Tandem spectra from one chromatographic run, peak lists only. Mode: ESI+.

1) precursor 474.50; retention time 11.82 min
147.066,29%
207.033,31%
221.087,45%
229.144,21%
281.058,24%
341.019,70%
342.020,42%
343.015,30%
369.127,36%
429.090,86%
430.096,24%
445.120,100%
446.120,60%
447.119,28%
453.194,24%
454.228,25%
456.233,21%
459.179,19%
459.285,19%
462.145,29%
464.215,26%
469.206,18%

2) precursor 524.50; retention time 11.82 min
147.065,16%
221.086,18%
281.051,100%
282.054,24%
283.049,29%
341.016,17%
415.035,28%
501.227,18%
502.273,17%
503.099,37%
504.115,34%
504.274,20%
505.104,18%
505.235,21%
511.205,22%
515.234,15%
519.150,25%
519.232,17%
520.135,20%
521.138,19%
521.275,24%
522.192,19%

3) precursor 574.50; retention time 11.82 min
133.085,44%
221.080,62%
503.230,46%
551.235,90%
553.209,44%
554.222,58%
555.255,100%
556.254,49%
557.267,44%
559.471,93%
561.296,81%
562.282,78%
562.479,84%
563.238,54%
563.295,79%
564.307,42%
565.271,62%
567.293,74%
568.261,44%
569.232,89%
571.260,92%
571.315,49%

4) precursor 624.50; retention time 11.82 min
221.082,16%
355.067,60%
356.072,15%
357.057,13%
603.235,13%
603.312,13%
605.257,19%
605.318,21%
606.332,20%
607.335,16%
609.231,15%
609.343,13%
610.178,100%
611.185,63%
612.186,50%
613.179,17%
613.320,11%
614.176,12%
616.372,24%
617.475,19%
620.311,13%
622.354,15%

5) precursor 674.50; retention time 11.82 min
333.145,90%
429.090,74%
461.161,89%
479.169,47%
511.202,44%
529.214,71%
547.220,61%
629.228,88%
630.226,51%
663.963,41%
664.068,44%
664.270,44%
664.360,40%
665.250,100%
667.352,68%
667.973,40%
668.068,57%
668.170,41%
668.272,45%
671.968,45%
672.169,70%
672.384,48%

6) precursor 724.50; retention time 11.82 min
187.108,24%
311.017,14%
515.107,57%
517.120,19%
701.401,13%
702.457,13%
703.237,13%
705.219,14%
708.410,16%
709.278,15%
710.351,17%
711.360,33%
713.344,25%
715.279,15%
717.365,16%
718.392,19%
719.362,14%
720.184,14%
720.394,18%
720.726,13%
721.212,100%
722.217,42%

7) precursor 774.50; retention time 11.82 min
751.073,27%
751.191,25%
751.299,45%
751.410,69%
751.633,35%
753.356,22%
755.380,100%
755.751,33%
756.259,22%
756.398,31%
757.346,33%
757.479,33%
758.227,50%
759.228,47%
759.908,33%
760.221,40%
764.635,24%
764.750,26%
764.971,25%
769.423,28%
771.456,21%
772.297,25%

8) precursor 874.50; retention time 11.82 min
274.096,70%
292.104,47%
767.442,56%
847.522,58%
849.648,52%
853.403,54%
854.377,52%
855.097,49%
855.208,60%
855.340,67%
855.474,54%
857.316,52%
858.116,78%
860.449,53%
861.213,52%
864.341,47%
866.553,100%
866.855,49%
867.551,91%
868.545,57%
871.108,45%
871.416,57%

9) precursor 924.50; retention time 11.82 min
274.096,73%
292.103,43%
904.429,39%
905.495,65%
908.559,41%
910.548,100%
911.554,75%
912.222,39%
916.507,52%
919.363,48%
919.503,52%
919.649,100%
919.797,66%
919.931,83%
920.069,69%
920.224,68%
920.355,59%
920.505,44%
922.555,47%

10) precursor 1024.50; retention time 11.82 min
204.086,45%
274.092,89%
292.107,59%
328.227,34%
343.213,92%
366.150,38%
1002.263,50%
1002.427,42%
1003.035,34%
1004.527,32%
1005.495,35%
1009.353,37%
1009.524,37%
1014.409,51%
1014.810,47%
1015.483,100%
1016.498,39%
1017.516,51%
1018.487,47%
1019.090,37%
1020.530,32%
1020.867,34%

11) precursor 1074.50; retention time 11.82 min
204.086,30%
274.092,100%
292.101,55%
1052.058,20%
1052.185,23%
1052.289,31%
1052.394,24%
1052.525,26%
1053.020,23%
1056.277,24%
1056.529,48%
1056.806,59%
1057.066,43%
1057.300,25%
1057.563,32%
1057.793,26%
1062.290,21%
1066.528,20%
1070.173,22%
1072.577,35%
1072.750,20%
1072.909,36%

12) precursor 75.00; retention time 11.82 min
50.015,3%
51.021,3%
53.001,10%
53.037,5%
54.001,2%
58.029,7%
58.068,7%
59.048,100%
60.079,15%
61.026,3%
61.038,2%
65.037,2%
67.051,4%
69.045,5%
70.063,15%
72.045,6%
72.083,4%

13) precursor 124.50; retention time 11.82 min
55.053,13%
58.064,35%
59.047,38%
59.072,15%
61.028,13%
65.038,31%
67.054,15%
70.064,12%
71.048,16%
72.079,26%
73.063,24%
77.035,17%
84.958,15%
91.052,45%
93.057,12%
107.070,11%
108.077,24%
114.092,22%
118.085,100%
121.029,13%
121.068,12%
122.091,30%

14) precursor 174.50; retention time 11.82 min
73.065,29%
77.040,26%
91.057,26%
93.072,28%
96.952,34%
107.085,20%
114.961,90%
117.083,27%
119.087,20%
121.082,19%
129.067,23%
133.029,21%
135.046,43%
135.102,41%
142.994,100%
149.028,63%
153.091,20%
158.095,21%
162.113,32%
163.044,38%
169.092,27%
170.102,28%

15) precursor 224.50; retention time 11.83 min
73.065,12%
81.071,13%
93.070,17%
111.117,12%
119.085,14%
121.065,14%
129.070,13%
131.089,15%
145.102,18%
149.024,57%
159.067,26%
165.057,19%
167.072,14%
177.127,14%
205.162,100%
206.166,12%
207.164,17%
208.147,13%
217.108,22%
217.161,12%
219.171,20%
220.184,34%

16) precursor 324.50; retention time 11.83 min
85.027,16%
187.123,20%
213.101,13%
215.118,100%
216.120,15%
227.115,34%
228.117,16%
255.111,34%
256.113,15%
269.129,34%
270.123,13%
283.107,21%
287.134,25%
293.207,13%
297.124,28%
299.139,24%
301.151,23%
302.233,24%
315.133,79%
316.139,15%
317.117,13%
321.126,23%

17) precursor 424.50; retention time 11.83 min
147.071,45%
149.025,59%
185.121,49%
207.030,44%
221.084,62%
237.151,76%
243.155,49%
295.110,58%
389.235,53%
407.154,100%
409.188,96%
410.200,48%
411.217,66%
412.284,57%
413.261,57%
414.304,69%
415.203,78%
415.252,46%
415.336,45%
416.254,82%
419.218,55%
421.182,50%

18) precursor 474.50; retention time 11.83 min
147.067,20%
207.032,28%
221.083,38%
229.141,17%
281.051,25%
295.102,20%
341.016,100%
342.021,38%
343.015,30%
369.126,34%
429.086,68%
430.090,27%
431.084,30%
445.119,84%
446.126,44%
447.118,33%
455.199,31%
459.176,33%
462.159,17%
464.219,28%
465.217,18%
467.235,18%

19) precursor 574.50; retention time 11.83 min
271.200,51%
371.230,52%
459.259,57%
552.232,65%
552.279,73%
553.264,55%
555.260,94%
557.157,52%
557.273,100%
559.471,79%
561.259,66%
561.307,63%
561.490,47%
562.296,50%
564.311,53%
564.356,61%
565.242,56%
567.242,80%
567.293,50%
569.304,75%
571.227,58%
572.280,69%

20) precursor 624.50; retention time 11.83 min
221.084,22%
281.051,21%
355.073,76%
356.073,22%
357.071,13%
595.279,13%
602.254,13%
603.257,17%
606.319,21%
607.338,15%
608.357,21%
609.300,18%
610.188,100%
611.180,63%
612.184,35%
613.170,25%
614.203,14%
615.283,15%
616.364,12%
617.481,13%
619.390,15%
619.492,15%

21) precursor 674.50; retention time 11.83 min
315.105,35%
317.113,32%
333.148,53%
429.094,32%
461.158,52%
479.167,41%
529.208,85%
547.221,40%
629.227,100%
647.228,54%
652.349,33%
653.325,33%
656.395,31%
657.339,33%
658.279,31%
664.067,47%
665.249,50%
668.068,36%
668.163,41%
668.368,41%
672.166,67%
672.275,42%

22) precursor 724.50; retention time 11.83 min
129.101,18%
187.108,21%
213.088,13%
311.015,19%
515.102,52%
516.108,17%
517.127,28%
703.235,14%
705.242,34%
711.366,24%
712.370,17%
713.425,14%
718.403,16%
719.405,17%
719.954,18%
720.062,13%
720.287,27%
721.215,100%
722.218,36%
724.501,18%

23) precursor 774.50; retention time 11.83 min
751.070,29%
751.192,100%
751.294,27%
751.415,66%
751.527,30%
751.634,34%
752.360,36%
755.388,100%
755.633,25%
756.220,25%
756.396,54%
757.376,31%
757.987,30%
758.225,50%
759.419,25%
760.233,29%
761.444,65%
762.447,30%
763.085,35%
764.857,28%
767.310,48%
769.414,31%

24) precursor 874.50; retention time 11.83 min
274.093,91%
292.105,68%
850.463,52%
850.594,83%
855.213,79%
855.347,56%
856.556,58%
860.102,48%
860.359,58%
860.471,61%
860.596,50%
860.944,65%
861.362,50%
862.539,88%
863.403,86%
865.120,100%
865.518,52%
866.528,78%
867.484,78%
870.456,55%
871.489,67%
872.491,48%

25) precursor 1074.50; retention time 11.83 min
204.085,34%
274.094,100%
292.104,61%
1052.062,30%
1052.182,37%
1052.399,25%
1052.523,24%
1052.825,32%
1056.297,39%
1056.533,44%
1056.812,61%
1057.058,40%
1057.303,54%
1057.802,35%
1060.521,27%
1067.031,33%
1067.529,23%
1067.851,24%
1070.638,23%
1072.579,24%
1072.756,42%
1072.919,31%

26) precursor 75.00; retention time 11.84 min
53.002,17%
53.038,10%
55.059,4%
56.049,4%
58.069,3%
59.049,100%
60.050,8%
60.081,5%
61.032,14%
62.034,8%
65.037,5%
69.043,15%
70.065,6%
72.081,11%

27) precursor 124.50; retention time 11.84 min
55.054,15%
58.065,40%
59.047,12%
59.072,8%
65.037,16%
67.054,8%
72.079,13%
73.065,24%
77.037,23%
83.047,8%
93.054,8%
94.062,11%
107.071,16%
109.010,14%
109.098,9%
114.089,10%
115.054,9%
118.084,100%
119.089,16%
120.082,10%
121.026,18%
122.097,17%

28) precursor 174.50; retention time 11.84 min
55.055,27%
59.050,36%
73.065,48%
91.055,28%
93.068,25%
96.951,49%
114.960,92%
117.059,32%
121.068,28%
133.103,36%
135.103,25%
141.961,26%
142.991,100%
149.023,70%
149.117,25%
151.112,31%
155.071,29%
162.112,59%
163.039,64%
163.133,25%
171.025,26%
171.093,69%

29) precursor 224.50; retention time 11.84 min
69.071,26%
79.057,23%
81.070,20%
83.083,21%
91.055,19%
93.069,27%
95.087,25%
119.084,20%
121.063,20%
129.069,25%
131.090,20%
145.100,24%
149.023,85%
158.025,19%
165.055,20%
177.128,24%
189.129,24%
193.120,23%
205.158,100%
217.111,19%
219.176,23%
220.179,22%

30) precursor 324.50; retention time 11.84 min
112.895,14%
187.124,15%
215.118,100%
216.123,12%
227.118,25%
241.097,13%
255.113,21%
269.127,27%
271.113,11%
283.110,15%
287.142,26%
293.218,12%
297.127,32%
299.139,17%
301.141,24%
302.234,31%
311.214,13%
315.136,73%
316.140,19%
318.131,12%
319.133,17%
321.131,13%

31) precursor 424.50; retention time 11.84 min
112.896,47%
169.092,44%
185.118,100%
186.118,46%
207.034,46%
221.087,52%
227.086,42%
295.107,70%
341.020,64%
389.250,45%
401.174,60%
402.179,67%
405.200,40%
407.164,68%
409.200,72%
411.203,78%
414.303,79%
415.168,75%
415.220,47%
415.309,41%
416.239,77%
417.156,44%

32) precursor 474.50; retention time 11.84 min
147.064,34%
207.030,23%
221.080,29%
229.145,17%
281.050,20%
295.104,27%
341.017,100%
342.021,29%
343.016,19%
369.121,34%
429.083,89%
430.094,23%
431.089,16%
432.087,17%
445.116,94%
446.126,32%
447.120,26%
453.217,23%
459.174,26%
462.150,22%
464.214,18%
469.197,31%

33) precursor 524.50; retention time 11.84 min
147.063,14%
221.082,21%
281.049,100%
282.050,26%
283.048,21%
299.061,21%
326.962,15%
415.041,24%
416.039,14%
501.243,12%
503.109,33%
504.105,28%
504.261,16%
505.106,12%
506.267,15%
507.239,18%
517.233,13%
519.140,29%
519.333,14%
520.147,14%
520.293,19%
521.184,15%

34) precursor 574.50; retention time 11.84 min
185.118,46%
239.150,41%
551.222,86%
553.242,100%
555.241,72%
556.320,56%
557.378,63%
559.254,65%
559.468,70%
560.315,66%
561.328,49%
562.324,75%
562.503,56%
564.360,66%
565.273,77%
565.332,45%
568.222,61%
569.258,47%
569.304,81%
571.266,52%
572.261,57%
572.322,45%

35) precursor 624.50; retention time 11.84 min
221.084,26%
266.997,19%
281.051,22%
355.072,72%
357.070,18%
601.256,16%
605.289,16%
606.351,30%
607.255,14%
607.319,22%
608.382,16%
610.183,100%
611.186,69%
611.331,14%
612.192,40%
613.188,21%
615.245,16%
615.401,18%
617.289,21%
619.248,16%
621.246,15%
622.334,15%

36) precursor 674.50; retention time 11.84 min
315.101,51%
333.149,90%
341.024,63%
429.083,46%
461.161,60%
511.203,66%
529.214,75%
530.213,42%
629.227,100%
630.231,46%
647.242,48%
653.342,83%
654.339,46%
658.373,52%
663.392,53%
664.358,62%
665.257,71%
666.363,50%
668.068,41%
668.167,44%
668.362,54%
672.170,61%

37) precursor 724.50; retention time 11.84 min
187.104,10%
311.013,12%
515.102,34%
516.110,12%
517.115,14%
701.371,17%
705.238,10%
705.356,11%
706.374,11%
708.358,12%
711.358,14%
712.373,15%
715.401,14%
717.372,10%
718.402,12%
720.281,20%
720.394,18%
721.209,100%
722.205,28%

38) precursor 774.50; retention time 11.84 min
697.383,39%
749.417,42%
751.192,67%
751.299,71%
751.412,94%
751.634,39%
752.322,37%
755.373,76%
755.859,34%
756.396,78%
757.379,86%
758.224,95%
759.237,71%
759.348,42%
760.222,100%
761.407,44%
764.970,31%
765.379,53%
765.509,31%
766.328,51%
766.353,34%
769.349,46%

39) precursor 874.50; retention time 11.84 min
204.089,45%
274.094,98%
292.104,47%
850.249,50%
850.464,47%
851.344,54%
853.222,40%
853.480,43%
853.578,49%
854.245,57%
854.967,43%
855.090,45%
855.335,43%
860.332,43%
860.475,71%
861.374,44%
865.592,44%
866.534,100%
868.339,47%
869.467,60%
870.208,40%
872.026,40%

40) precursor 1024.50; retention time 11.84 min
204.088,50%
274.093,79%
343.213,76%
954.246,65%
959.811,54%
1001.402,83%
1001.542,53%
1005.557,46%
1006.210,46%
1007.486,56%
1008.595,44%
1010.259,51%
1013.508,86%
1015.516,100%
1016.526,68%
1017.482,86%
1018.590,46%
1020.047,79%
1020.283,51%
1020.413,81%
1021.538,68%
1022.501,51%

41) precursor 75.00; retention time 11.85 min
53.002,24%
53.039,9%
55.053,7%
57.033,4%
57.060,6%
58.030,5%
58.067,6%
59.048,100%
60.049,9%
60.077,3%
61.035,17%
65.040,3%
67.990,6%
69.044,33%
70.063,14%
72.041,8%
72.079,5%
73.044,8%

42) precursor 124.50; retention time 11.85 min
55.055,19%
58.066,81%
59.050,53%
59.074,22%
65.039,54%
67.055,23%
72.081,27%
73.066,28%
77.040,42%
79.055,16%
83.057,23%
90.056,16%
91.055,32%
93.061,30%
103.053,25%
106.069,26%
108.082,15%
109.015,23%
114.093,20%
118.088,100%
119.094,18%
122.098,35%

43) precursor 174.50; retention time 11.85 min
59.049,28%
73.064,45%
77.037,24%
84.959,32%
91.054,35%
93.065,40%
96.949,39%
105.068,34%
114.961,100%
117.078,22%
121.027,25%
130.073,28%
135.043,40%
142.993,63%
149.023,58%
149.119,31%
150.130,22%
156.089,29%
158.149,30%
163.038,46%
170.097,27%
171.020,22%

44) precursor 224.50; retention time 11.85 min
91.051,23%
111.115,16%
128.064,14%
129.069,20%
133.100,18%
135.116,15%
141.001,15%
149.021,80%
150.024,15%
159.062,41%
165.054,21%
177.054,28%
177.125,23%
205.157,100%
206.158,20%
207.167,25%
211.131,18%
213.136,26%
214.089,22%
217.107,20%
220.179,36%
221.146,15%

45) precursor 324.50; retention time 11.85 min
112.897,17%
146.097,12%
187.121,31%
213.104,13%
215.119,100%
216.121,16%
227.120,30%
241.099,13%
255.115,34%
269.130,33%
270.133,17%
287.141,29%
293.204,15%
297.124,34%
298.126,16%
299.138,19%
301.153,22%
302.233,27%
312.220,14%
315.137,75%
316.145,21%
319.130,14%

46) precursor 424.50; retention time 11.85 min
149.025,42%
171.135,33%
185.120,70%
207.034,40%
221.089,55%
237.151,61%
295.106,42%
321.188,35%
401.166,58%
402.277,38%
403.174,38%
403.220,41%
403.330,45%
409.201,100%
411.211,58%
413.306,33%
414.299,73%
416.165,62%
417.123,39%
417.208,55%
419.135,38%
422.212,44%

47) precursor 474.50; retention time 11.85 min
147.065,19%
215.120,17%
221.081,24%
281.052,18%
295.100,21%
341.016,100%
342.018,36%
343.012,24%
369.125,28%
429.088,52%
430.097,27%
431.080,20%
445.120,73%
446.117,47%
447.113,23%
448.120,21%
455.235,23%
459.177,19%
461.188,30%
464.223,20%
471.134,16%
472.217,16%

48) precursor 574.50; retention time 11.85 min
133.090,40%
197.083,33%
367.207,51%
385.308,37%
543.341,51%
551.233,48%
555.285,39%
557.246,38%
559.282,34%
559.478,55%
560.475,48%
561.319,100%
561.497,58%
563.261,36%
564.377,34%
565.258,53%
566.292,41%
569.241,35%
569.305,40%
570.309,47%
571.238,59%
571.333,37%

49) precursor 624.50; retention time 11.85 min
221.085,20%
281.051,14%
355.070,69%
356.068,21%
357.068,15%
385.310,34%
403.315,20%
421.330,16%
439.339,13%
605.329,28%
607.317,21%
609.256,12%
610.178,100%
611.182,60%
612.189,55%
613.181,18%
613.420,23%
614.177,13%
615.370,15%
616.385,16%
617.448,13%
619.285,14%

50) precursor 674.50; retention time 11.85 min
333.142,33%
429.096,29%
461.148,39%
479.163,29%
511.188,27%
529.198,34%
629.227,41%
630.229,45%
647.222,51%
652.404,29%
653.331,100%
654.337,44%
655.337,38%
656.366,26%
660.412,26%
665.247,42%
668.162,41%
668.263,26%
668.367,32%
669.313,30%
672.161,29%
672.265,36%

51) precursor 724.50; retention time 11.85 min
311.011,14%
515.100,43%
517.114,19%
701.377,14%
705.230,23%
709.335,20%
711.350,20%
712.371,21%
713.350,13%
714.426,22%
718.421,13%
720.055,13%
720.164,24%
720.279,17%
720.396,30%
720.944,17%
721.209,100%
721.464,13%
722.211,51%

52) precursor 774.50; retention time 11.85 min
751.076,57%
751.188,46%
751.300,55%
751.413,87%
751.524,84%
751.638,48%
755.378,100%
756.208,57%
756.388,41%
756.459,43%
757.396,75%
758.208,68%
759.210,54%
760.064,38%
760.228,75%
760.507,43%
761.219,48%
764.452,52%
765.353,38%
767.419,38%
769.405,47%
770.392,40%

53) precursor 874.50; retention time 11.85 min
274.094,88%
849.541,41%
850.472,54%
850.594,39%
852.852,42%
854.832,44%
855.216,64%
855.457,42%
856.432,51%
857.432,100%
857.574,41%
858.450,41%
860.337,54%
860.469,48%
860.718,46%
861.455,41%
862.487,40%
864.482,39%
865.350,39%
865.455,63%
866.535,87%
867.494,46%

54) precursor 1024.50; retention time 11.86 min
204.086,63%
274.092,79%
292.104,60%
343.209,76%
1001.592,81%
1002.411,73%
1002.624,73%
1003.061,86%
1005.516,100%
1010.393,65%
1010.573,86%
1011.601,57%
1012.403,100%
1012.563,57%
1013.484,78%
1015.556,97%
1016.244,73%
1017.523,57%
1019.550,65%
1019.715,62%
1019.898,87%
1020.823,79%

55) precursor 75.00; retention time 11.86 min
51.023,5%
53.001,8%
53.038,9%
55.053,5%
56.050,7%
57.035,3%
58.028,2%
59.048,100%
60.047,3%
60.079,13%
61.002,4%
61.026,7%
61.038,3%
62.034,2%
65.038,6%
67.051,8%
69.043,16%
72.078,3%

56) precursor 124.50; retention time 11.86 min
58.064,77%
59.049,58%
59.072,25%
65.038,43%
72.083,29%
73.065,56%
74.063,14%
77.039,14%
79.055,23%
81.069,26%
91.054,27%
93.057,19%
107.070,24%
108.080,31%
109.087,15%
111.085,17%
114.090,20%
115.073,17%
118.086,100%
120.080,27%
121.029,34%
122.097,21%

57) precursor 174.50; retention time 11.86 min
73.063,32%
84.960,25%
91.054,27%
97.968,24%
114.961,87%
121.095,25%
130.066,29%
133.066,30%
134.081,25%
135.045,40%
135.107,29%
142.993,84%
149.023,100%
152.063,23%
152.140,24%
158.097,32%
162.108,26%
163.038,48%
167.104,37%
169.116,22%
170.097,25%
171.022,23%

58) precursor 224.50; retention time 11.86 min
91.055,19%
121.028,18%
121.098,17%
129.069,19%
131.084,23%
133.101,23%
149.022,95%
150.024,22%
155.072,18%
159.065,43%
173.079,21%
177.056,29%
177.126,19%
181.118,21%
195.118,29%
199.126,20%
205.158,100%
209.100,17%
209.153,21%
211.112,18%
220.180,58%
222.109,17%

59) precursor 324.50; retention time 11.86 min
112.896,11%
187.127,16%
201.051,12%
215.119,100%
216.121,19%
227.119,33%
228.120,11%
229.092,12%
241.097,16%
241.136,11%
255.115,25%
269.132,32%
270.117,12%
279.160,11%
287.141,21%
293.216,25%
297.129,22%
301.153,20%
302.234,21%
303.149,11%
315.138,45%
321.145,12%

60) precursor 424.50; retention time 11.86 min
121.099,12%
139.109,25%
149.021,10%
171.141,7%
179.109,7%
185.117,100%
186.120,12%
215.122,8%
221.082,13%
237.146,10%
367.196,8%
401.189,9%
403.139,7%
403.203,11%
406.275,7%
409.176,14%
411.155,9%
412.275,10%
414.285,13%
416.148,7%
417.195,8%
419.210,10%

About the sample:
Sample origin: Homo sapiens
Instrument: TripleTOF 5600+
Clinical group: NASH with hepatocellular carcinoma
Method: SWATH positive mode
Material: serum
Data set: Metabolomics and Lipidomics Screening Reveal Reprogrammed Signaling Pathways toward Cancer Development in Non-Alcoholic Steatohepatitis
